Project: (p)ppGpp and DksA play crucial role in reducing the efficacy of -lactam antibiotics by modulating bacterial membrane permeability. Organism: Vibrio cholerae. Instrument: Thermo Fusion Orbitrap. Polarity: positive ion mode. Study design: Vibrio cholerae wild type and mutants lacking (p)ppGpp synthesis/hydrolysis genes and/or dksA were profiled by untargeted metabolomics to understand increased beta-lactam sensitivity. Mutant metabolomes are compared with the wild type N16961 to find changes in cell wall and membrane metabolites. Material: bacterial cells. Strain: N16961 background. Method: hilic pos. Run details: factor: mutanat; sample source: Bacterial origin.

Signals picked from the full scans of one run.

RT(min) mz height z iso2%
17.97 234.2428 1.4e4 - -
17.97 195.1228 9.8e3 - -
17.97 546.6534 4.9e3 - -
18.00 79.0214 3.3e4 - -
18.03 94.9297 4.2e4 - -
18.03 112.0758 6.6e3 - -
18.03 86.0602 6.2e3 - -
18.03 293.1960 4.3e3 - -
18.05 448.1168 7.6e3 - -
18.05 169.1224 7.0e3 - -
18.05 243.2319 5.5e3 - -
18.05 141.0053 5.1e3 - -
18.05 434.7467 4.5e3 - -
18.05 572.6775 4.4e3 - -
18.08 177.0071 1.5e4 - -
18.08 140.1152 1.2e4 - -
18.08 159.1128 9.4e3 - -
18.11 124.0394 3.9e4 - -
18.11 371.1013 1.3e4 - -
18.11 139.0754 1.3e4 - -
18.11 158.9965 1.1e4 - -
18.11 356.7723 4.5e3 - -
18.14 113.0598 4.4e3 - -
18.17 217.1799 4.7e3 - -
18.20 195.1227 7.8e3 - -
18.20 426.6945 5.1e3 - -
18.20 95.0605 5.0e3 - -
18.20 127.0867 4.7e3 - -
18.20 183.1380 4.5e3 - -
18.20 235.1905 4.4e3 - -
18.20 288.7819 4.3e3 - -
18.23 118.0686 6.5e3 - -
18.23 129.0911 4.4e3 - -
18.26 263.2494 1.1e4 - -
18.26 156.1496 6.8e3 - -
18.29 420.3191 3.4e4 - -
18.29 467.1406 5.0e3 - -
18.29 172.1445 4.4e3 - -
18.32 274.8266 6.9e3 - -
18.32 326.8515 5.1e3 - -
18.32 392.6518 4.4e3 - -
18.35 305.2516 2.0e4 - -
18.35 195.1227 8.3e3 - -
18.38 129.1275 4.7e3 - -
18.38 360.7171 4.3e3 - -
18.41 447.1166 2.2e4 - -
18.41 466.1487 7.8e3 - -
18.41 262.9780 5.8e3 - -
18.41 113.0598 4.9e3 - -
18.41 143.0816 4.5e3 - -
18.44 286.7846 5.5e3 - -
18.44 236.1129 5.2e3 - -
18.44 163.0390 5.2e3 - -
18.47 348.3109 4.8e3 - -
18.50 253.2163 6.3e3 - -
18.50 171.1016 4.8e3 - -
18.53 138.9195 6.6e3 - -
18.53 84.0445 6.3e3 - -
18.53 209.1537 5.8e3 - -
18.53 374.6860 5.0e3 - -
18.56 158.0125 4.3e4 - -
18.56 195.1227 8.2e3 - -
18.56 136.0758 7.5e3 - -
18.56 332.8110 5.0e3 - -
18.59 466.1397 2.4e4 - -
18.59 132.0656 9.5e3 - -
18.59 175.1572 8.8e3 - -
18.59 272.2585 5.8e3 - -
18.59 340.6856 5.2e3 - -
18.59 684.5658 4.8e3 - -
18.59 408.7229 4.7e3 - -
18.59 181.1223 4.6e3 - -
18.59 364.7330 4.3e3 - -
18.62 465.1424 5.7e4 - -
18.62 111.1169 1.8e4 - -
18.62 141.0659 4.6e3 - -
18.62 351.3300 4.5e3 - -
18.65 143.1067 1.2e4 - -
18.65 289.1412 5.8e3 - -
18.68 141.1638 1.8e4 - -
18.68 81.0700 1.0e4 - -
18.68 195.1228 9.7e3 - -
18.68 197.1536 6.5e3 - -
18.68 238.1802 4.4e3 - -
18.71 184.0455 2.0e4 - -
18.71 217.1799 4.4e3 - -
18.74 334.8647 5.4e3 - -
18.74 169.0374 4.9e3 - -
18.74 128.1071 4.7e3 - -
18.74 424.6967 4.5e3 - -
18.77 109.0761 1.2e4 - -
18.77 180.1594 1.0e4 - -
18.77 89.0598 9.5e3 - -
18.77 221.1537 7.6e3 - -
18.80 137.1326 2.7e4 - -
18.80 153.1274 1.9e4 - -
18.80 217.1071 1.7e4 - -
18.80 115.0755 9.2e3 - -
18.80 410.7202 4.6e3 - -
18.83 126.0550 5.0e3 - -
18.83 115.0885 4.5e3 - -
18.86 136.0216 3.0e4 - -
18.86 138.0550 4.4e3 - -
18.89 125.0962 7.2e3 - -
18.89 127.0754 6.1e3 - -
18.89 406.7437 4.5e3 - -
18.92 290.2771 6.6e3 - -
18.92 282.8396 5.1e3 - -
18.92 484.6529 4.9e3 - -
18.92 368.8622 4.5e3 - -
18.95 73.0649 7.7e3 - -
18.95 134.0813 5.7e3 - -
18.95 334.7904 5.3e3 - -
18.95 237.1850 4.5e3 - -
18.98 111.0806 7.1e3 - -
18.98 75.0554 6.7e3 - -
18.98 294.1782 5.1e3 - -
19.01 211.1693 5.8e3 - -
19.01 177.0547 4.6e3 - -
19.03 167.1067 6.7e3 - -
19.03 114.0663 5.6e3 - -
19.03 102.0551 5.4e3 - -
19.03 372.8300 4.3e3 - -
19.06 152.1282 1.1e4 - -
19.06 185.1172 5.4e3 - -
19.06 538.1627 5.0e3 - -
19.09 215.1642 8.7e3 - -
19.09 125.0710 7.2e3 - -
19.09 160.0455 6.2e3 - -
19.12 123.0554 4.0e4 - -
19.12 297.2173 2.2e4 - -
19.12 143.0816 4.9e3 - -
19.12 546.6534 4.9e3 - -
19.12 223.1693 4.7e3 - -
19.15 100.0758 1.4e4 - -
19.15 195.1228 9.9e3 - -
19.15 183.1016 7.6e3 - -
19.15 153.0911 5.4e3 - -
19.15 107.0857 4.6e3 - -
19.18 98.9190 5.0e3 - -
19.21 129.1023 6.4e3 - -
19.21 151.1118 6.1e3 - -
19.21 410.7205 5.2e3 - -
19.21 302.8688 5.0e3 - -
19.21 104.0788 4.9e3 - -
19.21 127.0867 4.8e3 - -
19.24 151.0965 1.2e4 - -
19.24 611.1847 4.6e3 - -
19.24 124.0588 4.4e3 - -
19.27 272.2221 9.8e3 - -
19.27 146.0812 7.4e3 - -
19.27 263.2493 7.2e3 - -
19.27 421.3223 6.3e3 - -
19.27 286.7766 5.4e3 - -
19.30 194.1176 3.6e4 - -
19.30 131.0816 1.4e4 - -
19.30 222.1125 7.1e3 - -
19.30 414.6182 4.5e3 - -
19.33 368.7224 5.1e3 - -
19.36 295.2269 7.0e3 - -
19.36 424.6970 4.9e3 - -
19.36 281.2474 4.8e3 - -
19.36 127.0754 4.6e3 - -
19.39 150.1125 1.8e4 - -
19.39 299.2581 1.4e4 - -
19.39 375.0793 9.5e3 - -
19.39 485.0735 4.4e3 - -
19.42 277.2653 2.6e4 - -
19.42 389.0950 2.3e4 - -
19.42 166.0863 1.2e4 - -
19.42 460.2939 7.6e3 - -
19.42 172.1526 5.8e3 - -
19.42 337.2137 4.9e3 - -
19.42 248.2302 4.3e3 - -
19.42 268.1041 4.3e3 - -
19.45 373.1212 9.6e3 - -
19.45 463.0275 9.6e3 - -
19.45 477.0435 7.6e3 - -
19.45 465.0252 5.8e3 - -
19.45 137.1073 4.8e3 - -
19.45 340.6856 4.4e3 - -
19.48 403.1108 2.4e4 - -
19.48 226.1802 1.0e4 - -
19.48 387.1368 1.0e4 - -
19.54 332.1623 3.8e4 1 -
19.54 176.0931 9.1e3 - -
19.54 318.8427 7.6e3 - -
19.54 490.2649 6.7e3 - -
19.54 98.0714 5.9e3 - -
19.54 173.0822 5.7e3 - -
19.57 572.4369 2.3e4 - -
19.57 616.4633 2.3e4 - -
19.57 528.4108 2.2e4 - -
19.57 818.3595 2.2e4 - -
19.57 660.4895 1.9e4 - -
19.57 704.5159 1.7e4 - -
19.57 776.5730 1.5e4 - -
19.57 269.2112 8.3e3 - -
19.57 332.2798 7.2e3 - -
19.57 534.2912 5.5e3 - -
19.60 600.4682 6.8e4 1 -
19.60 343.2956 6.2e4 1 -
19.60 484.2542 5.8e4 1 -
19.60 702.5363 5.4e4 1 -
19.60 644.4945 4.6e4 1 -
19.60 628.4996 4.5e4 1 -
19.60 590.4264 3.5e4 1 -
19.60 746.5625 3.4e4 - -
19.60 634.4524 3.3e4 1 -
19.60 688.5208 3.1e4 1 -
19.60 169.1336 3.0e4 - -
19.60 672.5258 2.7e4 - -
19.60 484.3845 2.2e4 - -
19.60 732.5470 2.2e4 - -
19.60 678.4787 2.2e4 - -
19.60 716.5520 2.1e4 - -
19.60 327.0082 2.1e4 - -
19.60 790.5886 2.0e4 - -
19.60 329.0052 1.9e4 - -
19.60 576.4107 1.8e4 - -
19.60 440.3583 1.8e4 - -
19.60 722.5051 1.7e4 - -
19.60 620.4374 1.6e4 - -
19.60 396.3320 1.6e4 - -
19.60 278.1752 1.6e4 - -
19.60 532.3847 1.5e4 - -
19.60 238.1802 1.5e4 - -
19.60 591.3870 1.4e4 - -
19.60 708.4892 1.4e4 - -
19.60 228.1959 1.3e4 - -
19.60 306.3003 1.3e4 - -
19.60 635.4134 1.3e4 - -
19.60 267.1720 1.2e4 - -
19.60 288.2534 1.2e4 - -
19.60 577.3713 1.2e4 - -
19.60 760.5781 1.2e4 - -
19.60 586.4527 9.9e3 - -
19.60 533.3447 9.4e3 - -
19.60 502.2437 9.3e3 - -
19.60 403.2327 8.7e3 - -
19.60 212.1645 8.3e3 - -
19.60 621.3969 8.0e3 - -
19.60 351.3299 7.1e3 - -
19.60 674.5051 5.6e3 - -
19.63 584.4733 6.5e4 1 -
19.63 452.3946 6.0e4 1 -
19.63 293.1748 5.8e4 1 -
19.63 394.3529 5.4e4 1 -
19.63 424.3633 5.3e4 1 -
19.63 205.0859 4.4e4 - -
19.63 432.2381 4.0e4 1 -
19.63 546.4002 3.7e4 1 -
19.63 502.3739 3.4e4 - -
19.63 371.3265 3.3e4 - -
19.63 473.2648 3.1e4 1 -
19.63 307.1904 2.9e4 - -
19.63 415.2116 2.8e4 - -
19.63 380.3372 2.7e4 - -
19.63 346.2773 2.4e4 - -
19.63 428.3373 2.1e4 - -
19.63 503.3347 2.0e4 - -
19.63 209.1649 1.8e4 - -
19.63 458.3477 1.8e4 - -
19.63 458.3841 1.5e4 - -
19.63 210.1853 1.5e4 - -
19.63 547.3607 1.4e4 - -
19.63 194.1539 1.3e4 - -
19.63 316.2847 1.3e4 - -
19.63 377.3263 1.2e4 - -
19.63 399.3582 1.2e4 - -
19.63 223.0965 1.2e4 - -
19.63 459.3084 1.1e4 - -
19.63 320.3160 1.1e4 - -
19.63 330.2640 1.1e4 - -
19.63 272.2585 1.0e4 - -
19.63 517.3503 9.2e3 - -
19.63 502.3163 8.9e3 - -
19.63 444.3321 7.5e3 - -
19.63 382.3317 6.9e3 - -
19.63 310.2014 6.9e3 - -
19.63 331.0023 6.0e3 - -
19.66 332.1493 3.9e4 - -
19.66 315.1228 3.7e4 - -
19.66 408.3685 3.7e4 1 -
19.66 353.0787 3.3e4 - -
19.66 289.2738 3.1e4 - -
19.66 149.0598 3.0e4 - -
19.66 343.1541 2.9e4 - -
19.66 352.3210 2.2e4 - -
19.66 360.1806 2.1e4 - -
19.66 208.1696 2.1e4 - -
19.66 163.0754 2.0e4 - -
19.66 364.3422 1.8e4 - -
19.66 507.2279 1.7e4 - -
19.66 253.9795 1.6e4 - -
19.66 381.1100 1.5e4 - -
19.66 300.2898 1.4e4 - -
19.66 331.1307 1.2e4 - -
19.66 356.3160 1.2e4 - -
19.66 303.2894 1.1e4 - -
19.66 414.3215 1.0e4 - -
19.66 336.3261 1.0e4 - -
19.66 313.1436 9.9e3 - -
19.66 237.1961 9.9e3 - -
19.66 88.0217 8.7e3 - -
19.66 412.3898 6.4e3 - -
19.66 211.1693 4.7e3 - -
19.68 356.3524 6.7e4 1 -
19.68 338.3418 6.6e4 1 -
19.68 384.3473 4.8e4 1 -
19.68 394.3083 4.0e4 1 -
19.68 251.9811 3.6e4 - -
19.68 429.2403 3.0e4 - -
19.68 414.4055 2.8e4 1 -
19.68 422.3032 2.3e4 1 -
19.68 318.2064 2.0e4 - -
19.68 442.4004 1.8e4 1 -
19.68 701.0053 1.7e4 - -
19.68 402.9556 1.5e4 - -
19.68 699.0066 1.5e4 - -
19.68 148.0249 1.1e4 - -
19.68 404.9556 1.0e4 - -
19.68 425.3050 1.0e4 - -
19.68 449.3374 8.2e3 - -
19.68 322.1803 6.6e3 - -
19.68 136.0757 4.9e3 - -
19.71 367.2381 5.4e4 1 -
19.71 409.2716 3.2e4 1 -
19.71 388.3422 3.0e4 1 -
19.71 125.1074 2.3e4 - -
19.71 430.2436 1.4e4 - -
19.71 399.3470 1.0e4 - -
19.71 416.3737 8.7e3 - -
19.71 311.1642 7.4e3 - -
19.74 344.2657 6.8e4 1 -
19.74 191.1040 1.4e4 - -
19.74 235.1229 8.5e3 - -
19.74 384.7724 6.1e3 - -
19.77 353.2224 4.9e4 1 -
19.77 269.0995 1.3e4 - -
19.77 457.2716 1.1e4 - -
19.77 447.3469 9.8e3 - -
19.77 203.0855 8.8e3 - -
19.77 97.0761 7.7e3 - -
19.77 146.1652 5.2e3 - -
19.77 133.0860 4.4e3 - -
19.80 531.4079 3.3e4 1 -
19.80 242.7948 2.4e4 - -
19.80 427.3784 1.8e4 - -
19.80 569.3639 1.4e4 1 -
19.80 484.6531 6.3e3 - -
19.83 444.4050 1.3e4 1 -
19.83 170.1540 7.4e3 - -
19.83 98.0714 6.8e3 - -
19.83 169.0374 6.3e3 - -
19.83 274.8265 6.1e3 - -
19.83 122.0965 5.8e3 - -
19.83 306.2639 4.5e3 - -
19.86 181.1699 6.1e4 1 -
19.86 462.3612 1.6e4 1 -
19.86 306.7744 1.1e4 - -
19.86 483.2905 1.0e4 - -
19.86 169.0761 8.2e3 - -
19.86 252.8055 6.6e3 - -
19.86 172.1445 6.3e3 - -
19.86 546.6535 5.8e3 - -
19.86 113.0710 5.2e3 - -
19.89 237.2326 2.2e4 - -
19.89 538.1626 7.3e3 - -
19.92 721.5069 6.7e4 1 12
19.92 178.8735 3.0e4 - -
19.92 223.2169 1.7e4 - -
19.95 195.1856 6.1e4 1 -
19.95 701.4097 2.7e4 1 -
19.95 209.2012 1.3e4 - -
19.95 382.6989 1.0e4 - -
19.95 350.7643 9.0e3 - -
19.95 286.7766 6.0e3 - -
19.98 515.4131 4.9e4 1 -
19.98 167.1543 1.7e4 - -
19.98 96.9278 9.4e3 - -
19.98 562.6274 5.9e3 - -
19.98 348.7592 5.1e3 - -
19.98 500.6271 5.0e3 - -
19.98 270.8287 4.8e3 - -
19.98 286.7846 4.3e3 - -
20.01 139.1230 2.8e4 1 -
20.01 288.2898 2.7e4 1 -
20.01 274.2741 2.1e4 - -
20.01 573.4661 1.9e4 1 -
20.01 153.1387 1.6e4 - -
20.01 537.3951 1.2e4 - -
20.01 560.4709 1.2e4 - -
20.01 600.5202 7.3e3 - -
20.01 612.1818 6.2e3 - -
20.01 276.8317 5.6e3 - -
20.01 152.8883 5.4e3 - -
20.04 364.7331 8.3e3 - -
20.04 458.6290 7.8e3 - -
20.04 292.7980 6.3e3 - -
